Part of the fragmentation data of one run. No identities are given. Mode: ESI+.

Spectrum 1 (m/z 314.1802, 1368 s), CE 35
102.0244 4
107.0797 86
132.1173 29
134.9694 8
183.0271 40
208.2003 4
225.1073 12
251.1375 5
254.1868 5
261.1098 9
267.8236 22
269.0627 78
273.0192 4
278.9703 44
286.3562 100
300.0320 10

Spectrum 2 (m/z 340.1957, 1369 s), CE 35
132.0980 72
145.0074 6
162.9052 16
177.1500 6
178.0084 5
209.1496 5
212.8839 7
235.9101 100
250.0201 4
296.7388 4
310.2479 5
317.0230 28
322.3794 20
323.1161 13
326.2572 7

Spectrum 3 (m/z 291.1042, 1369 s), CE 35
129.0378 100
152.8384 8
171.1255 6
185.0739 22
245.0588 20
247.2574 5
249.8609 4
255.0523 4
263.3289 10
272.2585 8
273.1971 50

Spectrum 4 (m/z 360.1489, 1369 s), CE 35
130.0086 7
148.1812 6
164.1085 10
172.9622 7
177.9343 4
195.9575 7
196.9570 16
198.2178 27
228.1286 6
258.0446 12
271.2660 6
271.8737 7
289.1071 5
296.3684 5
296.9752 5
297.7153 12
299.3016 28
300.0848 24
301.0130 7
305.7368 7
313.2933 10
318.0694 5
318.8687 6
324.6845 100
330.8287 4
342.2493 74
343.0815 42
344.1262 6

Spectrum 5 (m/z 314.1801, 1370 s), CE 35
106.9254 33
132.0670 12
134.9727 6
182.9981 6
268.9251 40
279.0447 27
286.3496 30
296.2407 100
296.9863 21

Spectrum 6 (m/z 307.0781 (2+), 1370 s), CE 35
129.9910 100
130.9930 5
162.0154 5
170.0827 5
178.9576 20
180.0814 4
188.0893 6
202.9827 14
220.8954 9
233.0631 5
243.6713 16
244.6186 24
262.9552 33
270.7158 18
271.6212 18
276.5859 24
277.5685 41
290.3586 4
291.1035 8
299.7594 51
300.6304 50
357.0736 47
358.0648 10
359.0959 65
411.0340 5
413.1676 8
486.1299 32
487.1258 9
488.2370 40
540.1981 6
542.2459 10

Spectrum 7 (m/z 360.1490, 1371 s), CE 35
282.9388 6
287.3122 4
288.7442 5
298.3538 4
299.3121 30
300.1416 7
313.9976 10
315.2623 5
324.3068 7
325.1622 15
341.3592 100
342.1986 36
343.0259 28

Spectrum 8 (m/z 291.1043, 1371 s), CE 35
128.9773 100
175.1312 5
184.9669 30
186.2312 4
188.9492 5
194.7845 5
235.2769 5
245.0219 28
273.2878 20

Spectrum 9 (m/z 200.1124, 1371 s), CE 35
83.0381 7
83.9628 9
94.0107 5
96.0743 6
98.0256 7
101.1179 5
106.0104 4
110.0410 4
111.1013 5
111.9874 9
125.9867 7
129.1152 8
136.1638 7
137.9799 6
152.1124 11
154.0316 16
158.0576 9
158.9715 33
172.0908 8
182.0199 73
183.0217 100

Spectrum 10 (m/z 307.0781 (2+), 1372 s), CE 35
130.0228 89
161.9443 22
178.9552 90
198.0819 7
205.9845 10
233.1466 14
242.9729 7
243.6630 29
261.9084 19
270.5079 31
276.5242 48
290.1214 13
298.8398 10
299.6214 70
355.1942 6
357.0484 100
383.0606 7
411.0746 13
485.4232 7
486.1378 58
540.1719 17

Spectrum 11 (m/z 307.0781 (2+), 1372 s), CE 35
130.0099 100
162.0315 4
170.1256 5
179.0322 16
188.1440 9
203.0179 11
220.9544 10
232.9877 5
243.6686 14
244.7858 25
263.0349 29
270.8017 13
271.5807 27
276.7524 20
277.5298 34
290.2049 5
291.0777 15
299.7908 40
300.6188 63
357.1183 35
358.1623 10
359.1468 71
385.1380 4
413.1176 10
486.1402 20
487.0755 11
488.1223 51
541.3514 5
542.2466 9

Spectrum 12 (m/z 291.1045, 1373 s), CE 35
129.0622 100
181.1467 5
185.0747 14
225.1513 6
227.0773 4
231.9438 12
245.2059 17
255.1242 8
262.0937 4
273.1021 37
274.1235 4
281.7574 6

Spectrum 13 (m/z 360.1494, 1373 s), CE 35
164.2029 15
197.1676 5
198.1952 15
269.2869 12
276.7291 4
278.7543 7
292.9844 5
296.1255 9
299.1602 13
301.1924 6
306.8631 7
312.6592 9
313.9376 11
314.9246 8
324.3168 18
324.9788 34
329.9071 5
331.1638 10
341.3665 100
342.3383 36
343.0607 41

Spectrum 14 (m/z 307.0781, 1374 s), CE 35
129.9022 100
161.9333 25
179.0276 88
198.0278 4
205.8960 9
233.0761 14
242.8748 6
262.0602 9
290.1039 9
291.0346 4

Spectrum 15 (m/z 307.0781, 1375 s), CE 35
129.9498 100
131.0303 5
162.0105 6
164.0641 6
170.0919 5
179.0240 23
180.0490 5
188.0936 7
203.0017 13
220.9672 9
232.9521 6
245.1963 6
263.0244 31
270.9009 13
276.7609 24
291.1683 12
299.7299 42

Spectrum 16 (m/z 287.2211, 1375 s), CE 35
108.0556 4
124.9321 13
148.9968 5
163.0843 12
174.9494 9
189.0399 5
199.0771 5
200.8884 4
203.1782 30
211.0788 5
217.1281 4
223.0758 9
225.0376 17
243.1522 10
259.1203 10
263.0889 5
269.1803 100
269.9852 30
270.9736 6
272.2335 4

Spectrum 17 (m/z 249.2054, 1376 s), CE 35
101.0377 5
114.9806 28
116.9129 14
172.9939 100
175.1803 4
193.0830 5
202.9655 7
230.9362 20

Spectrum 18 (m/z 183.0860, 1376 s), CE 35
129.0356 9
141.9050 9
146.9722 59
164.9583 100

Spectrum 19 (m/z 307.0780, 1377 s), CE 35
129.8914 81
162.0094 28
179.0640 100
205.8810 8
233.1022 17
243.1624 6
243.7680 23
261.8073 9
290.1474 10

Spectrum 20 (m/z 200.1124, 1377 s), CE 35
82.8967 7
83.9144 6
86.1193 6
98.0492 11
106.9415 8
107.9140 5
109.9026 5
111.0465 6
112.1520 12
122.0488 10
143.9687 8
146.0704 5
152.0524 10
154.0388 18
156.0480 7
157.2017 5
158.0315 9
158.8748 40
164.0717 18
172.0038 22
182.0073 74
183.0314 100
191.0572 7

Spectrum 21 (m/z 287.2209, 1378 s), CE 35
94.8739 8
124.1149 8
125.1030 9
149.1236 5
160.9661 15
163.0970 10
175.1140 6
177.2129 8
187.0989 8
199.1506 11
200.9807 16
201.9587 11
203.0897 71
219.0593 5
223.0063 18
225.0494 27
227.2199 9
229.1498 10
241.1826 9
244.8985 12
252.0216 12
257.1432 5
269.2473 100
270.0523 25
271.0172 19
278.0763 19

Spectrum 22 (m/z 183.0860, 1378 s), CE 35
68.9810 4
128.9980 11
141.9922 9
146.9769 61
164.9697 100

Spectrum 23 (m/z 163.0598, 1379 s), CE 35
88.9681 7
106.9200 30
116.8654 100
120.9237 14
126.9113 8
134.8429 27
145.0127 37

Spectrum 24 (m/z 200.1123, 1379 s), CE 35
71.9372 4
73.9679 5
83.0331 6
83.9753 16
87.9444 5
107.9296 5
122.0685 16
126.0444 4
127.9855 6
130.0745 5
136.0284 7
140.1084 15
152.1165 7
154.1333 18
159.0140 46
163.9066 19
172.0557 12
182.0111 90
183.0529 100
184.0092 5
191.1413 5

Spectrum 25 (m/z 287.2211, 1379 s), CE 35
107.9288 5
125.0033 9
151.1540 5
153.0397 6
158.9727 4
174.8911 16
183.0504 4
188.9240 6
199.1971 5
200.9640 5
202.0762 4
203.1195 32
206.0455 5
213.0101 8
225.0201 13
227.1310 5
241.0466 9
243.1534 5
245.8813 5
258.1416 6
259.2422 16
269.3171 100
270.1349 52
279.2299 5

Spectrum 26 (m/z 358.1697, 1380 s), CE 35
148.1147 11
150.0709 5
160.1113 11
178.0679 71
196.0172 100
298.2542 21
340.3319 89

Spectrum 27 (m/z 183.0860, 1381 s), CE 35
128.9558 11
141.8366 10
147.0839 62
164.9803 100

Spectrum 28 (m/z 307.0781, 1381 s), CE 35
129.9859 100
144.1905 7
159.1804 5
164.0792 19
174.1212 5
176.0488 27
218.9590 6
229.1887 6
261.0010 23
264.2567 4
266.0623 4
269.7159 45
271.2579 15
288.1492 13
289.2200 57
290.1887 5
291.0632 5
298.0277 18
298.6783 72

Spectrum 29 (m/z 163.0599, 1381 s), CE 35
107.0513 22
116.9696 100
121.0847 6
126.9429 10
134.9606 23
145.0408 35

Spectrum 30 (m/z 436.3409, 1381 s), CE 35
331.2076 6
391.1761 100
418.2347 14

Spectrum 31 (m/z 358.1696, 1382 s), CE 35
148.0722 15
160.0691 10
178.0253 78
196.0804 93
295.0021 5
298.2556 23
340.3282 100

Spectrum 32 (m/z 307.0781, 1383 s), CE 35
127.0822 4
130.0202 100
132.0898 18
146.1752 6
164.1097 27
174.0809 24
176.0295 64
189.0906 5
191.1649 6
202.0522 7
214.1447 10
227.1945 5
229.2385 8
231.1757 5
238.1526 7
243.1541 9
247.0625 12
250.2881 7
250.9312 4
260.8951 65
264.3263 5
265.9527 14
271.1234 14
279.1842 17
285.1115 7
288.0013 21
289.0735 93
298.0318 46
298.6888 81

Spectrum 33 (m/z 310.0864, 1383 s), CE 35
129.8903 7
164.0006 29
181.0533 100
235.0302 16
278.1271 5
292.1930 10
301.0060 8

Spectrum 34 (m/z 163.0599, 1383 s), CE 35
88.9282 8
103.0160 5
107.0087 22
116.9259 100
119.0130 4
120.9273 5
126.9248 9
134.8406 33
145.0176 36

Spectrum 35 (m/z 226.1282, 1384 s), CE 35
162.9067 13
180.0610 4
180.9030 5
208.9609 100

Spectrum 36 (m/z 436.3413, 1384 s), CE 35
148.9670 4
331.2494 5
390.3709 30
391.0205 100
401.1555 4
418.2483 10

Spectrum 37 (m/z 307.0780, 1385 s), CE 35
129.9380 100
132.0713 7
143.8810 5
164.1298 22
174.1479 9
175.1485 7
176.0865 32
180.1627 5
208.8639 6
215.2724 4
217.0986 5
218.8357 10
250.2339 5
258.2753 6
261.2507 19
265.9085 10
271.1535 12
274.7109 5
287.9470 13
289.1258 63

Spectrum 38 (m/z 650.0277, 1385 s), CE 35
251.2723 96
356.8465 71
426.8515 33
431.4021 48
487.4548 100
593.0042 70

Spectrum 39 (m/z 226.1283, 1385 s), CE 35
162.8283 10
180.0618 5
208.1145 31
208.8144 100

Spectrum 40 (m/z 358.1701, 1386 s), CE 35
148.0448 21
160.0200 9
178.1221 80
196.1006 100
294.7751 7
298.2965 25
314.2516 6

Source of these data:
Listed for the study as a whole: Petroselinum crispum, blank sample
Acquired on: LTQ-FT (Thermo Fisher Scientific)
Run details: treatment: greenhouse grown, 34S labeled; tissue: shoot; cultivar: Paramount; organism: Petroselinum crispum
Data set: LC-MS analysis of parsley
Repository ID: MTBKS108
